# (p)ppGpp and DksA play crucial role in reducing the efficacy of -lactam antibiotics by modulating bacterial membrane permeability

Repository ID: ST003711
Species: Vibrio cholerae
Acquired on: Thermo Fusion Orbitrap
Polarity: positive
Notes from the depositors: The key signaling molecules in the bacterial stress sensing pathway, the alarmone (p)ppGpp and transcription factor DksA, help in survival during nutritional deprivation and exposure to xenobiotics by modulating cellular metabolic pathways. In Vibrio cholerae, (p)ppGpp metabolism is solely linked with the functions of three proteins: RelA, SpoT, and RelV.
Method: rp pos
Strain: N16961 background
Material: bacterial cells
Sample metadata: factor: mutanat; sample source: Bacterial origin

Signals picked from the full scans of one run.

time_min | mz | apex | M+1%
12.79 | 237.185 | 6.4e3 | -
12.79 | 199.984 | 4.3e3 | -
12.79 | 216.996 | 4.2e3 | -
12.79 | 265.216 | 4.0e3 | -
12.79 | 223.097 | 3.6e3 | -
12.79 | 151.007 | 3.2e3 | -
12.82 | 107.028 | 7.7e3 | -
12.82 | 262.983 | 5.6e3 | -
12.82 | 179.106 | 4.6e3 | -
12.82 | 250.201 | 4.6e3 | -
12.82 | 235.190 | 4.5e3 | -
12.82 | 173.985 | 4.0e3 | -
12.82 | 195.100 | 3.6e3 | -
12.82 | 139.139 | 3.4e3 | -
12.82 | 483.076 | 3.3e3 | -
12.84 | 231.011 | 4.7e3 | -
12.87 | 251.237 | 3.9e3 | -
12.87 | 175.110 | 3.7e3 | -
12.87 | 145.086 | 3.6e3 | -
12.90 | 168.016 | 4.4e3 | -
12.90 | 325.178 | 4.2e3 | -
12.90 | 117.971 | 3.6e3 | -
12.93 | 597.678 | 5.3e3 | -
12.93 | 242.220 | 4.9e3 | -
12.93 | 81.017 | 3.4e3 | -
12.96 | 148.976 | 2.0e4 | -
12.96 | 100.084 | 3.9e3 | -
12.96 | 173.081 | 3.6e3 | -
12.96 | 391.227 | 3.5e3 | -
12.96 | 332.280 | 3.2e3 | -
12.99 | 162.991 | 3.2e4 | -
12.99 | 138.055 | 3.4e3 | -
12.99 | 96.089 | 2.9e3 | -
13.02 | 151.075 | 7.0e3 | -
13.02 | 115.039 | 5.8e3 | -
13.02 | 206.067 | 4.8e3 | -
13.02 | 117.055 | 3.7e3 | -
13.02 | 617.197 | 3.3e3 | -
13.02 | 199.097 | 3.0e3 | -
13.05 | 129.054 | 6.0e3 | -
13.05 | 225.147 | 4.1e3 | -
13.05 | 112.084 | 3.7e3 | -
13.05 | 279.272 | 2.9e3 | -
13.08 | 307.112 | 2.8e3 | -
13.11 | 165.127 | 4.4e3 | -
13.14 | 115.039 | 4.4e3 | -
13.14 | 136.076 | 3.4e3 | -
13.14 | 199.094 | 3.3e3 | -
13.14 | 197.116 | 3.0e3 | -
13.17 | 142.167 | 3.3e3 | -
13.20 | 165.091 | 2.0e4 | -
13.20 | 141.091 | 1.3e4 | -
13.20 | 129.054 | 5.4e3 | -
13.20 | 203.059 | 3.1e3 | -
13.23 | 112.076 | 4.1e3 | -
13.23 | 88.039 | 3.9e3 | -
13.23 | 223.097 | 3.6e3 | -
13.23 | 105.003 | 3.3e3 | -
13.23 | 195.101 | 3.3e3 | -
13.23 | 435.295 | 3.2e3 | -
13.26 | 203.143 | 4.1e3 | -
13.29 | 449.122 | 5.9e3 | -
13.29 | 176.985 | 3.9e3 | -
13.29 | 136.120 | 2.8e3 | -
13.32 | 162.991 | 2.9e4 | -
13.32 | 234.946 | 5.3e3 | -
13.32 | 257.136 | 5.1e3 | -
13.32 | 144.110 | 4.2e3 | -
13.32 | 278.183 | 4.1e3 | -
13.32 | 239.076 | 3.8e3 | -
13.32 | 181.085 | 3.7e3 | -
13.32 | 236.173 | 3.5e3 | -
13.32 | 222.112 | 2.6e3 | -
13.35 | 334.144 | 3.3e3 | -
13.38 | 148.976 | 2.4e4 | -
13.38 | 183.101 | 8.0e3 | -
13.38 | 129.054 | 7.2e3 | -
13.38 | 197.117 | 4.3e3 | -
13.38 | 293.288 | 4.0e3 | -
13.38 | 203.107 | 3.9e3 | -
13.38 | 267.196 | 3.9e3 | -
13.38 | 537.099 | 3.9e3 | -
13.38 | 289.237 | 3.7e3 | -
13.38 | 450.114 | 3.5e3 | -
13.38 | 175.985 | 2.9e3 | -
13.41 | 74.068 | 3.0e3 | -
13.44 | 205.195 | 1.6e4 | -
13.47 | 279.272 | 4.2e3 | -
13.47 | 141.066 | 4.1e3 | -
13.47 | 251.237 | 4.0e3 | -
13.47 | 129.066 | 4.0e3 | -
13.47 | 217.159 | 2.8e3 | -
13.50 | 151.075 | 7.5e3 | -
13.53 | 148.976 | 2.6e4 | -
13.53 | 215.201 | 4.4e3 | -
13.53 | 100.039 | 3.9e3 | -
13.53 | 218.183 | 3.2e3 | -
13.56 | 162.991 | 2.6e4 | -
13.56 | 479.144 | 4.8e3 | -
13.56 | 195.100 | 4.7e3 | -
